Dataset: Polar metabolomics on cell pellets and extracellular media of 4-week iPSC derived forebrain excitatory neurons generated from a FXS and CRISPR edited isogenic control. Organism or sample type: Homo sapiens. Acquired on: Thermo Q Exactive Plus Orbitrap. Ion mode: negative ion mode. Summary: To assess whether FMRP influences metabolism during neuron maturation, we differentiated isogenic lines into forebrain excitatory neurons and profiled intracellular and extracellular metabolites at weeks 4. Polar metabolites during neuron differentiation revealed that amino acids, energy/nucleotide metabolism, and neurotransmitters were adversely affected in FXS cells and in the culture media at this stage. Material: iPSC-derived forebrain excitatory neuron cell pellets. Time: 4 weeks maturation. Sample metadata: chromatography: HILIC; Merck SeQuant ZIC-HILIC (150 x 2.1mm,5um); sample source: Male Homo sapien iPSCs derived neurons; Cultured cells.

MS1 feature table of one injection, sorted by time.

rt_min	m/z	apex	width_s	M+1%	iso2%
6.73	144.001	5.8e4	9	-	-
6.76	131.035	2.2e5	9	-	-
6.76	165.018	8.1e4	26	-	-
6.76	190.072	8.1e4	24	-	-
6.76	208.097	5.5e4	32	-	-
6.78	99.044	5.7e4	29	-	-
6.80	130.040	2.4e5	24	-	-
6.80	108.019	1.0e5	14	-	-
6.80	93.008	9.0e4	14	-	-
6.80	161.082	5.9e4	14	-	-
6.83	253.087	1.2e5	10	4	-
6.85	108.044	6.7e4	92	-	-
6.85	206.046	5.6e4	19	-	-
6.87	100.984	1.4e5	86	-	-
6.87	206.030	7.8e4	24	-	-
6.90	135.044	4.5e5	124	-	-
6.90	145.051	4.2e5	16	-	-
6.90	105.045	2.5e5	23	-	-
6.90	134.035	2.0e5	16	-	-
6.90	144.056	1.0e5	12	-	-
6.90	133.040	8.8e4	9	-	-
6.90	134.071	7.0e4	14	-	-
6.90	194.905	6.8e4	26	-	-
6.90	114.018	6.7e4	10	-	-
6.90	194.939	6.7e4	17	-	-
6.90	164.115	6.4e4	34	-	-
6.90	214.073	5.8e4	13	-	-
6.92	131.035	2.3e5	10	-	-
6.92	150.066	1.6e5	14	-	-
6.92	228.932	9.7e4	12	-	-
6.92	138.066	9.0e4	36	-	-
6.92	120.065	8.6e4	16	-	-
6.92	135.055	8.3e4	26	-	-
6.92	139.050	7.2e4	19	-	-
6.95	162.959	1.7e5	16	-	-
6.95	186.078	1.4e5	16	-	-
6.95	90.970	1.2e5	32	-	-
6.95	146.071	1.0e5	23	-	-
6.95	74.992	8.3e4	22	-	-
6.95	122.966	7.4e4	17	-	-
6.95	167.057	5.8e4	29	-	-
6.95	225.089	5.6e4	7	-	-
6.97	219.087	9.2e4	13	-	-
6.97	97.028	5.6e4	27	-	-
6.97	287.052	1.4e5	24	-	-
6.99	80.915	2.6e5	4	-	-
6.99	136.032	1.2e5	22	-	-
6.99	222.098	9.4e4	22	-	-
7.02	123.901	1.0e5	53	-	-
7.07	255.822	9.9e4	4	-	-
7.07	257.819	7.7e4	4	-	-
7.09	145.051	4.5e5	7	-	-
7.09	131.035	2.8e5	7	-	-
7.09	118.040	2.4e5	7	-	-
7.09	133.051	2.1e5	7	-	-
7.09	167.836	1.9e5	6	-	-
7.09	147.067	1.5e5	7	-	-
7.09	107.024	1.4e5	9	-	-
7.09	198.078	1.1e5	6	-	-
7.09	144.056	1.1e5	6	-	-
7.09	177.077	9.8e4	9	-	-
7.09	173.046	9.5e4	7	-	-
7.09	146.035	8.4e4	6	-	-
7.09	152.046	8.3e4	9	-	-
7.09	142.916	8.1e4	10	-	-
7.09	96.055	7.4e4	7	-	-
7.09	225.089	5.5e4	5	-	-
7.11	199.804	2.7e5	13	-	-
7.11	157.051	2.2e5	7	-	-
7.11	171.067	2.1e5	7	-	-
7.11	169.833	2.0e5	13	-	-
7.11	130.040	2.0e5	7	-	-
7.11	258.982	1.7e5	7	-	-
7.11	175.062	1.6e5	7	-	-
7.11	186.078	1.4e5	9	-	-
7.11	162.066	1.3e5	7	-	-
7.11	189.077	1.3e5	9	-	-
7.11	164.835	1.2e5	10	-	-
7.11	202.072	1.0e5	10	-	-
7.11	146.071	8.4e4	6	-	-
7.11	201.077	7.9e4	10	-	-
7.11	140.918	7.3e4	13	-	-
7.11	119.024	7.2e4	6	-	-
7.11	116.024	6.9e4	7	-	-
7.11	146.081	6.6e4	19	-	-
7.11	201.801	6.2e4	10	-	-
7.11	203.093	6.0e4	27	-	-
7.11	184.062	6.0e4	7	-	-
7.12	260.980	1.4e5	7	-	-
7.14	254.882	3.9e5	7	-	-
7.14	210.983	1.8e5	17	-	-
7.14	171.831	1.1e5	13	-	-
7.14	144.029	6.8e4	7	-	-
7.14	256.059	5.5e4	14	-	-
7.14	328.169	2.6e5	9	12	40
7.14	378.099	7.8e4	10	17	-
7.16	182.824	3.5e5	10	-	-
7.16	252.884	3.3e5	7	-	-
7.16	171.077	2.2e5	10	-	-
7.16	283.030	2.2e5	8	-	-
7.16	305.045	1.3e5	14	-	-
7.16	163.024	1.2e5	14	-	-
7.16	319.007	1.1e5	7	-	-
7.16	330.862	9.4e4	10	11	-
7.16	361.008	9.0e4	6	-	-
7.16	229.000	8.6e4	11	-	-
7.16	206.030	6.7e4	9	-	-
7.16	282.034	6.0e4	7	-	-
7.16	152.871	5.8e4	7	-	-
7.16	130.956	5.6e4	6	-	-
7.16	421.036	5.5e4	10	-	-
7.19	209.934	4.2e5	13	-	-
7.19	165.837	3.8e5	17	-	-
7.19	245.114	3.7e5	12	12	-
7.19	180.826	1.6e5	10	-	-
7.19	184.822	1.5e5	10	-	-
7.19	211.931	1.5e5	10	-	-
7.19	332.860	1.1e5	10	-	-
7.19	136.891	1.0e5	17	-	-
7.19	168.835	8.6e4	14	-	-
7.19	228.062	7.5e4	6	-	-
7.19	366.970	6.0e4	6	-	-
7.19	244.023	5.8e4	10	-	-
7.19	141.030	5.5e4	6	-	-
7.19	242.115	7.0e4	7	-	-
7.21	164.038	4.6e5	9	-	-
7.21	332.916	4.3e5	15	16	-
7.21	163.839	3.7e5	26	-	-
7.21	311.912	2.9e5	22	-	-
7.21	239.004	2.1e5	8	-	-
7.21	166.834	2.0e5	24	-	-
7.21	170.832	1.4e5	12	-	-
7.21	116.003	1.2e5	12	-	-
7.21	396.865	1.0e5	19	-	-
7.21	303.002	1.0e5	8	-	-
7.21	212.928	9.7e4	10	-	-
7.21	316.981	7.2e4	7	-	-
7.21	364.972	7.1e4	6	-	-
7.21	174.838	6.7e4	9	-	-
7.21	118.000	6.6e4	13	-	-
7.21	205.083	6.5e4	6	-	-
7.21	440.873	5.7e4	13	-	-
7.21	390.886	5.6e4	12	-	-
7.21	389.020	1.6e5	11	21	-
7.21	406.903	1.4e5	12	-	-
7.21	275.936	1.3e5	22	-	-
7.23	293.055	4.2e5	9	12	36
7.23	129.892	3.7e5	6	-	-
7.23	140.872	2.7e5	13	-	-
7.23	182.074	2.3e5	23	-	-
7.23	201.088	1.7e5	12	-	-
7.23	152.883	1.7e5	17	-	-
7.23	253.087	1.4e5	8	-	-
7.23	338.966	1.3e5	7	-	-
7.23	335.903	1.2e5	20	-	-
7.23	217.037	1.2e5	7	-	-
7.23	311.043	1.1e5	13	-	-
7.23	155.910	1.1e5	20	-	-
7.23	340.963	1.1e5	6	-	-
7.23	302.990	1.0e5	7	8	34
7.23	370.013	9.1e4	9	-	-
7.23	388.023	8.2e4	11	-	-
7.23	157.907	7.9e4	14	-	-
7.23	221.049	7.3e4	19	-	-
7.23	208.845	7.0e4	12	-	-
7.23	475.111	6.9e4	10	15	-
7.23	315.905	6.9e4	22	-	-
7.23	154.880	6.4e4	10	-	-
7.23	243.045	6.4e4	9	-	-
7.23	338.895	6.0e4	20	-	-
7.23	310.046	5.8e4	12	-	-
7.24	336.899	3.9e5	23	-	-
7.24	329.923	2.1e5	22	-	-
7.24	291.067	1.5e5	12	-	-
7.24	270.798	1.1e5	13	-	-
7.24	249.024	9.0e4	12	-	-
7.24	266.804	7.6e4	24	-	-
7.24	406.129	6.2e4	14	17	-
7.26	289.070	4.5e5	13	-	-
7.26	314.906	4.2e5	22	-	-
7.26	331.919	2.4e5	14	-	-
7.26	362.027	1.8e5	12	-	-
7.26	150.886	1.7e5	14	-	-
7.26	366.886	1.7e5	19	-	-
7.26	267.035	1.6e5	12	-	-
7.26	371.009	1.6e5	10	12	-
7.26	219.053	1.1e5	7	-	-
7.26	185.118	7.2e4	39	-	-
7.26	448.987	7.2e4	10	-	-
7.26	208.071	7.1e4	13	-	-
7.26	154.915	6.4e4	6	-	-
7.26	192.889	6.3e4	7	-	-
7.26	157.036	5.7e4	9	-	-
7.28	110.975	1.8e5	14	-	-
7.28	108.901	1.3e5	24	-	-
7.28	145.061	1.3e5	10	-	-
7.28	289.909	1.1e5	22	-	-
7.29	292.104	2.0e5	13	14	-
7.31	310.902	4.1e5	17	-	-
7.31	364.889	3.6e5	18	27	-
7.31	233.924	3.3e5	20	-	-
7.31	206.071	2.4e5	23	-	-
7.31	371.137	2.0e5	10	21	-
7.31	174.946	1.7e5	20	-	-
7.31	418.113	1.6e5	23	20	33
7.31	287.043	1.5e5	13	-	-
7.31	441.001	1.4e5	12	-	-
7.31	277.931	1.3e5	16	-	-
7.31	110.925	1.1e5	17	-	-
7.31	290.906	9.4e4	13	-	-
7.31	442.867	8.0e4	17	34	53
7.31	190.892	6.5e4	17	-	-
7.31	293.891	6.3e4	16	-	-
7.31	258.073	6.3e4	10	-	-
7.31	312.900	5.8e4	19	-	-
7.31	508.813	5.7e4	13	47	-
7.31	370.141	5.5e4	9	-	-
7.31	370.869	2.4e5	16	-	-
7.31	259.921	1.6e5	17	-	-
7.31	337.899	9.1e4	23	-	-
7.31	380.906	6.9e4	20	19	-
7.33	78.958	3.7e5	20	-	-
7.33	179.055	3.4e5	46	-	-
7.33	134.883	2.8e5	19	-	-
7.33	346.891	2.4e5	16	17	-
7.33	257.925	2.2e5	19	-	-
7.33	268.801	1.5e5	17	-	-
7.33	346.879	1.1e5	19	-	-
7.33	260.918	9.6e4	19	-	-
7.33	112.922	7.6e4	22	-	-
7.33	424.857	6.6e4	13	-	-
7.35	146.866	3.8e5	16	-	-
7.35	302.928	8.1e4	13	-	-
7.35	311.902	7.9e4	19	-	-
7.35	320.092	7.8e4	19	7	-
7.35	371.869	7.0e4	16	-	-
7.36	237.091	1.5e5	23	-	-
7.38	248.054	1.9e5	19	25	-
7.38	288.877	1.3e5	12	-	-
7.38	72.942	9.4e4	10	-	-
7.38	98.973	8.2e4	16	-	-
7.38	430.836	7.5e4	16	-	-
7.40	82.945	1.1e5	24	-	-
7.40	200.951	1.1e5	19	-	-
7.43	292.892	3.3e5	17	-	-
7.43	215.009	2.2e5	22	-	-
7.43	234.921	2.1e5	20	-	-
7.43	286.880	1.6e5	13	-	-
7.43	163.039	1.3e5	26	-	-
7.43	148.863	1.2e5	16	-	-
7.43	126.030	1.1e5	27	-	-
7.43	348.888	9.5e4	18	-	-
7.43	206.082	9.3e4	24	-	-
7.43	138.019	7.1e4	9	-	-
7.43	399.145	7.0e4	15	21	-
7.43	328.925	5.9e4	16	-	-
7.45	197.957	4.0e5	19	-	-
7.45	144.869	3.4e5	17	-	-
7.45	131.035	2.5e5	7	-	-
7.45	196.065	1.9e5	17	-	-
7.45	199.953	1.6e5	19	-	-
7.45	128.009	1.5e5	14	-	-
7.45	108.019	1.4e5	9	-	-
7.45	140.046	9.2e4	6	-	-
7.45	173.957	8.5e4	22	-	-
7.45	213.089	7.9e4	12	-	-
7.45	200.093	5.9e4	7	-	-
7.45	348.876	5.8e4	19	-	-
7.47	252.942	4.4e5	18	-	-
7.47	169.097	3.2e5	27	-	-
7.47	287.912	3.1e5	20	-	-
7.47	112.998	2.9e5	13	-	-
7.47	154.946	2.9e5	23	-	-
7.47	254.939	2.0e5	18	-	-
7.47	251.945	1.3e5	18	-	-
7.47	345.080	1.3e5	10	-	-
7.47	253.942	1.1e5	13	-	-
7.47	236.928	8.9e4	17	-	-
7.47	110.898	8.9e4	22	-	-
7.47	188.067	8.6e4	9	-	-
7.47	156.029	6.4e4	10	-	-
7.48	268.902	2.0e5	20	-	-
7.48	286.049	9.7e4	6	-	-
7.48	378.099	8.9e4	7	-	-
7.48	364.119	6.0e4	9	-	-
7.50	128.932	4.7e5	21	-	-
7.50	131.034	4.4e5	11	-	-
7.50	102.018	4.2e5	23	-	-
7.50	326.065	3.8e5	11	-	-
7.50	187.097	3.0e5	21	-	-
7.50	213.970	2.8e5	4	-	-
7.50	154.027	2.5e5	11	-	-
7.50	211.973	2.4e5	4	-	-
7.50	211.931	1.8e5	9	-	-
7.50	197.093	1.8e5	36	-	-
7.50	234.931	1.7e5	19	-	-
7.50	328.062	1.3e5	10	-	-
7.50	112.014	1.2e5	13	-	-
7.50	288.120	1.1e5	7	-	-
7.50	202.083	1.1e5	11	-	-
7.50	270.899	9.1e4	14	-	-
7.50	219.053	8.0e4	6	-	-
7.50	333.985	6.2e4	4	-	-
7.50	319.006	1.2e5	6	10	33
7.50	409.987	7.9e4	6	-	-
7.52	91.029	3.8e5	14	-	-
7.52	170.045	2.9e5	9	-	-
7.52	330.077	2.7e5	6	17	-
7.52	173.081	2.4e5	27	-	-
7.52	196.072	2.3e5	14	-	-
7.52	344.076	2.2e5	4	-	-
7.52	169.833	2.2e5	6	-	-
7.52	329.153	2.1e5	6	9	27
7.52	261.055	1.5e5	7	-	-
7.52	283.030	1.3e5	6	-	-
7.52	236.105	1.3e5	7	-	-
7.52	238.075	1.2e5	10	-	-
7.52	244.023	1.2e5	10	-	-
7.52	379.136	1.1e5	11	-	-
7.52	131.045	1.0e5	13	-	-
7.52	161.056	1.0e5	19	-	-
7.52	212.928	9.3e4	6	-	-
7.52	98.060	8.9e4	7	-	-
7.52	156.024	8.9e4	6	-	-
7.52	130.929	8.6e4	16	-	-
7.52	232.094	8.3e4	27	-	-
7.52	344.110	8.1e4	10	-	-
7.52	172.097	8.0e4	34	-	-
7.52	407.990	7.7e4	7	-	-
7.52	220.083	7.3e4	6	-	-
7.52	137.023	7.1e4	11	-	-
7.52	309.171	6.3e4	27	-	-
7.52	155.045	5.9e4	14	-	-
7.52	347.075	5.8e4	7	-	-
7.52	245.924	5.6e4	3	-	-
7.52	233.968	5.5e4	4	-	-
7.52	285.084	5.5e4	4	32	-
7.53	328.169	3.5e5	9	19	34
7.53	295.056	1.7e5	9	10	43
7.53	412.073	1.6e5	7	11	-
7.53	361.007	7.8e4	5	-	-
7.53	334.095	7.1e4	6	-	-
7.55	147.029	4.4e5	44	-	-
7.55	85.028	3.4e5	45	-	-
7.55	134.894	2.9e5	11	-	-
7.55	134.864	2.6e5	20	-	-
7.55	190.035	1.8e5	20	-	-
7.55	307.120	1.6e5	10	16	42
7.55	143.034	1.4e5	71	-	-
7.55	246.922	1.3e5	10	-	-
7.55	170.081	1.3e5	24	-	-
7.55	369.121	1.3e5	6	-	-
7.55	305.045	1.2e5	21	-	-
7.55	275.089	1.2e5	13	-	-
7.55	280.104	1.1e5	8	-	-
7.55	136.891	1.1e5	7	-	-
7.55	171.831	1.1e5	6	-	-
7.55	238.108	1.0e5	23	-	-
7.55	84.942	9.4e4	19	-	-
7.55	135.970	8.5e4	9	-	-
7.55	417.180	8.1e4	10	-	-
7.55	131.070	7.7e4	6	-	-
7.55	230.067	6.2e4	18	-	-
7.57	132.867	4.6e5	20	-	-
7.57	178.017	1.9e5	11	-	-
7.57	175.072	1.9e5	16	-	-
7.57	221.154	1.2e5	37	-	-
7.57	172.035	1.1e5	16	-	-
7.57	239.077	1.0e5	7	-	-
7.57	248.919	9.4e4	9	-	-
7.57	140.034	8.6e4	19	-	-
7.59	159.066	4.7e5	17	-	-
7.59	105.045	4.5e5	10	-	-
7.59	92.024	4.4e5	17	-	-
7.59	175.061	4.3e5	11	-	-
7.59	120.056	4.2e5	7	-	-
7.59	294.070	4.2e5	14	10	-
7.59	186.078	3.7e5	9	-	-
7.59	123.055	3.7e5	11	-	-
7.59	150.066	3.6e5	10	-	-
7.59	90.008	3.5e5	9	-	-
7.59	162.066	3.0e5	10	-	-
7.59	147.067	2.9e5	10	-	-
7.59	178.006	2.8e5	11	-	-
7.59	189.077	2.7e5	16	-	-
7.59	172.062	2.6e5	10	-	-
7.59	146.071	2.4e5	9	-	-
7.59	95.024	2.3e5	19	-	-
7.59	118.057	2.0e5	16	-	-
7.59	184.062	1.9e5	17	-	-
7.59	201.077	1.8e5	14	-	-
7.59	164.046	1.8e5	9	-	-
7.59	114.018	1.7e5	20	-	-
7.59	197.943	1.4e5	11	-	-
7.59	138.066	1.4e5	11	-	-
7.59	225.089	1.4e5	7	-	-
7.59	160.006	1.4e5	10	-	-
7.59	96.055	1.3e5	7	-	-
7.59	166.061	1.3e5	13	-	-
7.59	165.077	1.1e5	4	-	-
